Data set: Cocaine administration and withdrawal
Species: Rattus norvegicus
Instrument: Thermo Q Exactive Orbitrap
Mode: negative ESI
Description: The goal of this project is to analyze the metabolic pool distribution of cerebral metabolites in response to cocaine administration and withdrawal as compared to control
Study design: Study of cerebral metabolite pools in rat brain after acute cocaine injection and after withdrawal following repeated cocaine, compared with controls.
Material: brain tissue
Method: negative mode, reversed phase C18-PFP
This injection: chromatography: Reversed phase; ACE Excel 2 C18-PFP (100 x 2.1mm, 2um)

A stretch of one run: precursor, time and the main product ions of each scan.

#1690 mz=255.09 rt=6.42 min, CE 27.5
211.10 | 0.03,
235.84 | 0.04,
236.81 | 1.00,
237.75 | 0.02,
254.91 | 0.17

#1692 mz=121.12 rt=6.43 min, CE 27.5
76.94 | 0.04,
93.06 | 0.01,
120.91 | 1.00

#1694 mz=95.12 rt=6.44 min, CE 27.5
94.08 | 0.06,
94.85 | 1.00

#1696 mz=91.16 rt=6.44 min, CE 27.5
58.92 | 0.04,
70.87 | 0.05,
89.05 | 0.01,
90.91 | 1.00

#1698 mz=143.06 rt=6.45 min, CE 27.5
83.02 | 0.01,
97.98 | 0.02,
99.02 | 0.03,
99.76 | 0.01,
101.97 | 0.01,
125.07 | 0.03,
142.98 | 1.00

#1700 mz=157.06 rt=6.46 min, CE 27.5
97.04 | 0.01,
110.95 | 0.01,
113.05 | 0.09,
134.03 | 0.01,
137.96 | 0.01,
138.96 | 0.07,
157.03 | 1.00

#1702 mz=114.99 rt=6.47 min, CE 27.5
59.00 | 0.01,
70.90 | 0.01,
96.94 | 0.01,
115.01 | 1.00

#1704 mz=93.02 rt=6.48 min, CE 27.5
92.90 | 1.00

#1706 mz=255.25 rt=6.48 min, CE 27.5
236.87 | 1.00,
237.89 | 0.03,
244.95 | 0.04,
245.92 | 0.04,
246.92 | 0.03,
254.95 | 0.16

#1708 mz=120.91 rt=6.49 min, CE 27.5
76.89 | 0.04,
93.01 | 0.01,
120.95 | 1.00

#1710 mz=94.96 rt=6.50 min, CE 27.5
94.96 | 1.00

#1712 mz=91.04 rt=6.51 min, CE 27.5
59.06 | 0.04,
70.81 | 0.04,
88.88 | 0.03,
90.93 | 1.00
